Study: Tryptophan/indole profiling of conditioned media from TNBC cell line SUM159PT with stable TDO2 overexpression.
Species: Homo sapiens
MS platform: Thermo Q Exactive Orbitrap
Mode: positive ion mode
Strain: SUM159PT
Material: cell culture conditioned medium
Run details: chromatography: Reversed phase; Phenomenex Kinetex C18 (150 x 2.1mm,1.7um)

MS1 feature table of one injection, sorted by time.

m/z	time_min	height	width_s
339.178	1.94	1.1e4	2
434.274	1.94	7.5e3	2
399.237	1.94	7.0e3	2
152.047	1.94	5.9e3	2
807.572	1.94	5.0e3	4
129.070	1.94	4.8e3	2
781.555	1.94	4.1e3	4
293.210	1.94	3.8e3	3
716.521	1.94	3.1e3	8
331.247	1.95	5.0e4	2
277.128	1.95	3.1e4	2
299.110	1.95	3.0e4	2
322.185	1.95	2.8e4	2
313.237	1.95	1.9e4	3
353.229	1.95	1.3e4	2
785.585	1.95	4.6e3	5
718.573	1.95	3.6e3	8
187.126	1.95	3.4e3	8
269.258	1.95	1.8e5	2
302.305	1.95	1.3e5	2
329.316	1.95	3.1e4	2
163.112	1.95	2.6e4	2
181.158	1.95	1.6e4	3
110.522	1.95	1.5e4	3
318.300	1.95	8.8e3	2
836.614	1.95	7.5e3	7
809.650	1.95	7.3e3	5
746.567	1.95	6.4e3	7
766.536	1.95	5.6e3	7
406.839	1.95	5.3e3	3
90.065	1.95	5.2e3	7
327.215	1.95	5.2e3	2
342.372	1.95	5.0e3	2
783.635	1.95	4.6e3	3
311.185	1.95	4.5e3	3
725.529	1.95	4.3e3	7
796.618	1.95	3.1e3	9
149.023	1.96	8.9e4	2
270.315	1.96	3.5e4	2
225.196	1.96	3.0e4	2
223.096	1.96	2.6e4	2
190.050	1.96	1.5e4	2
268.263	1.96	1.3e4	3
163.148	1.96	8.8e3	2
750.542	1.96	4.6e3	8
860.537	1.96	4.4e3	5
351.215	1.96	3.8e3	4
136.021	1.97	6.9e4	3
163.075	1.97	5.8e4	2
261.109	1.97	4.0e4	3
180.138	1.97	4.4e3	5
250.177	1.98	6.0e4	2
211.169	1.98	3.3e4	3
193.159	1.98	2.9e4	2
239.127	1.98	2.7e4	3
273.253	1.98	1.9e4	3
229.180	1.98	1.9e4	2
175.148	1.98	1.8e4	2
272.221	1.98	1.2e4	2
342.227	1.98	8.1e3	2
210.185	1.98	7.6e3	3
254.211	1.98	7.4e3	2
223.169	1.98	5.7e3	4
95.166	1.98	4.3e3	2
151.148	1.98	3.9e3	3
92.500	1.98	3.8e3	5
815.632	1.98	3.0e3	6
304.299	1.99	1.8e5	2
84.081	1.99	1.2e5	3
272.258	1.99	6.7e4	3
191.164	1.99	1.7e4	2
104.107	1.99	1.5e4	7
255.159	1.99	9.8e3	3
450.321	1.99	7.4e3	2
157.122	1.99	5.2e3	4
719.540	1.99	3.8e3	6
267.195	1.99	3.4e3	6
258.279	1.99	3.2e4	3
233.110	1.99	8.5e3	3
242.284	1.99	5.1e3	5
182.154	2.00	8.4e4	3
279.093	2.00	4.2e4	2
283.238	2.00	1.4e4	3
255.206	2.00	5.9e3	4
109.065	2.00	4.9e3	3
331.247	2.01	3.2e4	2
192.138	2.01	2.3e4	2
297.290	2.01	1.9e4	3
353.230	2.01	8.5e3	2
203.200	2.01	8.5e3	2
195.174	2.01	7.0e3	2
95.166	2.01	3.6e3	2
330.336	2.02	1.9e4	2
298.346	2.02	1.9e4	2
305.222	2.02	1.6e4	2
353.157	2.02	9.6e3	2
301.200	2.02	7.0e3	3
282.279	2.02	5.8e3	5
323.183	2.02	5.2e3	2
383.242	2.02	5.1e3	2
297.133	2.02	4.1e3	4
318.227	2.02	4.0e3	2
255.231	2.02	3.6e3	6
327.008	2.03	1.1e5	2
329.005	2.03	1.1e5	2
309.130	2.03	5.5e4	2
304.175	2.03	4.2e4	2
225.196	2.03	3.4e4	4
311.185	2.03	3.1e4	2
113.060	2.03	2.0e4	2
194.154	2.03	1.8e4	3
299.183	2.03	1.1e4	3
242.211	2.03	7.9e3	2
277.201	2.03	7.5e3	3
198.185	2.03	6.1e3	3
294.227	2.03	5.9e3	6
296.294	2.03	3.5e3	4
431.206	2.03	3.3e3	3
796.582	2.03	2.7e3	4
158.154	2.04	4.2e5	3
404.219	2.04	2.0e5	2
432.250	2.04	5.4e4	2
790.404	2.04	1.6e4	2
241.227	2.04	9.6e3	4
199.180	2.04	6.3e3	3
409.174	2.05	2.5e5	2
209.153	2.05	4.8e4	3
450.201	2.05	2.7e4	2
446.229	2.05	2.1e4	2
331.129	2.05	1.4e4	2
451.319	2.05	8.7e3	2
425.148	2.05	5.5e3	2
434.227	2.05	4.8e3	2
415.211	2.05	5.3e5	2
432.238	2.05	1.9e5	2
437.193	2.05	1.3e5	2
84.064	2.05	9.3e4	4
460.269	2.05	4.6e4	2
332.331	2.05	4.4e4	3
281.138	2.05	2.5e4	2
135.080	2.05	2.1e4	2
299.149	2.05	1.8e4	2
453.167	2.05	1.4e4	3
249.206	2.05	1.0e4	2
402.358	2.05	8.2e3	2
149.023	2.05	6.2e3	2
227.200	2.05	5.8e3	3
105.042	2.06	1.0e5	6
172.169	2.06	3.4e4	2
271.187	2.06	1.1e4	2
213.196	2.06	5.1e3	2
89.507	2.07	2.8e3	8
478.321	2.08	7.5e3	3
201.185	2.08	6.1e3	3
256.227	2.09	1.3e4	2
326.378	2.09	7.0e3	3
212.201	2.10	9.4e4	2
284.331	2.10	6.4e4	4
183.174	2.10	3.7e3	8
169.977	2.10	3.5e3	3
84.619	2.10	3.4e3	5
194.117	2.10	6.8e3	3
351.214	2.10	4.3e3	4
302.232	2.10	3.9e3	3
364.357	2.10	3.5e3	4
251.200	2.10	3.2e3	3
217.162	2.10	2.8e3	3
337.104	2.11	4.1e4	2
371.326	2.11	3.1e4	3
307.188	2.11	1.8e4	2
241.216	2.11	2.9e3	3
288.253	2.12	1.7e4	2
252.120	2.12	8.9e3	2
84.058	2.12	8.1e3	4
329.230	2.12	5.5e3	3
214.126	2.12	4.5e3	2
105.042	2.13	2.2e5	4
80.948	2.13	3.2e4	3
299.258	2.13	2.2e4	2
279.206	2.13	2.0e4	2
304.300	2.13	1.2e4	5
281.247	2.13	1.1e4	2
285.204	2.13	7.0e3	3
317.268	2.13	5.7e3	2
361.232	2.13	3.6e3	3
339.251	2.13	3.5e3	3
393.308	2.13	3.4e3	5
197.153	2.13	2.7e3	3
186.185	2.14	4.8e3	4
149.023	2.14	3.9e3	3
281.164	2.15	2.0e4	3
244.227	2.15	9.0e3	2
182.009	2.15	7.1e3	3
231.231	2.15	4.9e3	2
283.238	2.15	3.1e3	4
283.020	2.16	3.9e3	2
360.362	2.16	4.2e3	7
354.284	2.17	6.2e3	2
255.231	2.17	6.0e3	3
359.240	2.17	4.7e3	4
419.182	2.17	4.1e3	2
414.227	2.17	3.7e3	3
272.222	2.18	6.1e4	2
300.289	2.18	7.9e3	5
198.185	2.18	3.9e3	3
122.547	2.18	3.3e3	6
311.269	2.18	3.1e3	3
271.226	2.19	3.5e3	3
209.153	2.20	6.8e3	2
269.258	2.20	6.4e3	4
387.271	2.20	5.4e3	2
382.316	2.20	3.3e3	3
430.389	2.20	2.8e3	5
267.171	2.21	5.4e5	2
289.153	2.21	1.8e5	2
330.180	2.21	9.6e4	2
312.229	2.21	5.8e4	2
140.011	2.21	3.5e4	2
211.109	2.21	2.8e4	2
343.245	2.21	5.4e3	2
365.136	2.22	9.2e4	2
200.201	2.22	4.8e4	2
241.177	2.22	3.7e4	2
219.195	2.22	2.6e4	2
253.227	2.22	2.5e4	3
335.219	2.22	1.7e4	2
299.219	2.22	1.5e4	2
163.075	2.22	1.4e4	2
236.222	2.22	8.4e3	2
343.154	2.22	7.6e3	2
249.185	2.22	4.4e3	2
277.237	2.22	4.1e3	3
87.398	2.22	3.5e3	6
84.058	2.22	5.9e3	3
475.325	2.22	3.0e3	3
90.977	2.23	7.9e4	7
105.042	2.24	4.3e5	6
89.068	2.24	7.6e4	20
74.096	2.24	7.1e4	4
399.250	2.24	6.3e4	2
421.232	2.24	6.0e4	2
158.964	2.24	2.7e4	6
104.107	2.24	2.2e4	3
135.003	2.24	1.1e4	7
790.535	2.24	5.3e3	4
138.906	2.24	4.3e3	2
445.313	2.24	4.1e3	4
274.873	2.24	3.7e3	2
156.042	2.24	3.6e3	6
150.932	2.24	3.3e3	2
184.889	2.24	2.7e3	5
80.049	2.25	5.3e3	2
405.260	2.25	3.2e3	3
301.141	2.26	7.7e4	2
279.159	2.26	3.0e4	2
149.023	2.26	1.8e4	2
282.279	2.27	3.8e3	6
214.216	2.27	5.8e3	2
90.977	2.29	6.1e4	3
357.261	2.29	1.1e4	2
401.287	2.29	9.0e3	2
86.096	2.29	3.3e3	8
313.235	2.30	1.7e4	2
84.058	2.30	6.7e3	3
291.253	2.30	4.1e3	2
247.226	2.30	3.1e3	2
269.208	2.31	6.1e3	3
258.243	2.31	5.5e3	5
103.955	2.31	4.7e3	9
283.263	2.32	5.3e3	4
294.939	2.32	3.5e3	9
87.398	2.32	3.2e3	5
815.513	2.32	2.8e3	3
84.064	2.33	4.4e4	2
766.535	2.33	4.6e3	3
272.258	2.33	3.5e3	3
850.554	2.33	3.2e3	4
794.567	2.33	3.0e3	4
678.479	2.33	7.5e3	2
443.298	2.33	7.4e3	2
312.326	2.33	6.7e3	4
683.434	2.33	5.6e3	3
722.505	2.33	4.1e3	3
770.563	2.33	3.7e3	5
772.076	2.33	3.2e3	3
634.452	2.34	6.4e3	3
639.407	2.34	4.3e3	2
338.341	2.35	3.1e5	3
216.923	2.35	1.4e4	19
83.058	2.35	8.2e3	7
590.425	2.35	5.6e3	2
226.951	2.36	2.4e4	24
104.107	2.36	1.5e4	4
546.399	2.36	7.2e3	2
507.329	2.36	5.9e3	2
551.354	2.36	5.8e3	2
595.381	2.36	3.7e3	2
80.948	2.37	4.9e4	4
463.302	2.37	6.6e3	2
419.276	2.37	5.9e3	2
458.347	2.37	3.2e3	2
363.250	2.37	3.1e3	3
502.373	2.37	3.0e3	3
375.250	2.38	3.2e3	2
105.042	2.39	4.4e5	10
90.977	2.39	8.1e4	5
84.064	2.39	7.3e4	5
74.096	2.39	7.2e4	16
82.945	2.39	3.2e4	9
132.003	2.39	3.0e4	19
95.060	2.39	7.3e3	10
112.018	2.39	5.6e3	4
214.216	2.39	4.1e3	3
371.277	2.40	7.0e3	2
415.302	2.40	4.0e3	2
327.251	2.41	1.1e4	2
305.268	2.41	3.3e3	2
322.295	2.41	2.7e3	2
283.224	2.42	5.0e3	2
90.977	2.43	5.2e4	2
228.232	2.43	7.3e3	2
311.219	2.43	5.1e3	2
84.064	2.44	6.5e4	3
251.046	2.45	4.2e3	3
600.468	2.45	5.3e3	3
281.258	2.46	4.3e3	7
315.229	2.46	2.6e3	4
512.415	2.47	1.9e4	3
556.441	2.47	1.2e4	3
218.920	2.47	5.1e3	23
561.397	2.47	5.0e3	3
87.398	2.47	4.8e3	6
81.617	2.47	4.3e3	4
867.543	2.47	3.6e3	7
232.896	2.47	2.6e3	8
468.389	2.48	2.4e4	3
473.344	2.48	2.0e4	3
517.370	2.48	9.6e3	3
451.363	2.48	4.0e3	3
239.149	2.49	3.7e3	3
105.042	2.50	4.2e5	16
429.318	2.50	5.8e4	3
424.363	2.50	3.0e4	3
104.107	2.50	1.8e4	3
84.057	2.50	1.1e4	9
203.933	2.50	9.3e3	19
407.336	2.50	7.9e3	3
162.907	2.50	6.1e3	19
195.123	2.50	4.2e3	4
112.087	2.50	2.9e3	2
385.292	2.50	5.0e4	3
380.337	2.50	3.4e4	3
341.266	2.50	3.3e4	5
363.310	2.50	1.4e4	3
408.368	2.50	9.2e3	3
336.310	2.50	8.6e3	6
452.394	2.50	6.1e3	3
206.894	2.50	4.7e3	7
876.568	2.50	3.8e3	6
151.096	2.50	3.6e3	5
364.342	2.50	3.6e3	5
401.266	2.50	3.0e3	2
86.950	2.50	2.9e3	6
833.649	2.50	2.7e3	9
878.493	2.53	1.2e4	8
769.557	2.53	6.7e3	9
336.326	2.53	6.7e3	3
744.553	2.53	6.0e3	8
355.281	2.53	5.3e3	4
798.540	2.53	4.5e3	7
794.567	2.53	3.0e3	10
184.073	2.53	2.8e3	7
773.588	2.53	2.7e3	11
734.568	2.54	1.1e5	23
786.600	2.54	1.1e5	9
761.588	2.54	8.4e4	23
782.566	2.54	5.8e4	10
810.599	2.54	4.3e4	9
808.582	2.54	3.9e4	23
832.512	2.54	2.6e4	9
757.554	2.54	1.6e4	23
857.514	2.54	1.5e4	10
736.575	2.54	1.4e4	9
789.618	2.54	1.3e4	23
854.493	2.54	1.3e4	8
808.513	2.54	1.2e4	9
811.666	2.54	9.9e3	23
832.580	2.54	9.9e3	9
813.682	2.54	7.8e3	23
830.494	2.54	7.5e3	10
87.398	2.54	5.6e3	7
840.525	2.54	5.5e3	5
81.617	2.54	4.9e3	10
866.540	2.54	4.4e3	9
84.619	2.54	4.1e3	7
813.618	2.54	4.0e3	18
900.476	2.54	3.8e3	7
876.475	2.54	3.7e3	10
835.528	2.54	3.6e3	5
850.554	2.54	3.5e3	22
